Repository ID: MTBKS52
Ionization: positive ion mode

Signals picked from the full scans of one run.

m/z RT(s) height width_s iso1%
434.019 246 6.1e1 3 -
612.173 246 2.7e1 7 -
102.093 246 1.3e1 12 -
114.969 246 9.9e0 4 -
156.961 246 8.1e0 2 -
840.069 247 1.6e1 2 -
597.155 249 1.0e1 4 -
708.076 249 1.0e1 4 -
112.965 249 8.1e0 3 -
587.140 249 6.3e1 5 -
592.104 249 5.4e1 4 -
549.157 249 1.9e1 4 -
1182.217 250 6.2e1 2 -
1130.307 250 5.0e1 3 -
591.608 250 3.1e1 3 -
310.036 250 3.6e1 2 25
1184.224 250 2.7e1 3 -
956.129 250 1.6e1 4 -
565.515 250 7.8e0 4 -
664.076 251 4.5e1 4 -
158.004 251 1.8e1 8 -
128.955 252 4.2e1 7 -
611.152 252 2.3e1 3 -
757.218 252 1.4e1 4 -
139.022 252 9.0e0 10 -
113.965 253 5.9e1 30 -
186.961 253 3.0e1 6 -
130.009 253 8.1e0 7 -
655.188 254 4.1e1 2 -
476.308 254 1.7e1 3 -
115.965 254 1.4e1 5 -
145.937 254 1.0e1 4 -
112.016 254 1.5e1 4 -
128.951 256 4.4e1 47 -
130.966 256 5.1e1 27 -
614.115 256 7.1e0 3 -
593.961 257 9.2e0 4 -
528.031 257 8.9e0 4 -
738.066 257 2.2e1 4 -
598.018 257 1.9e1 4 -
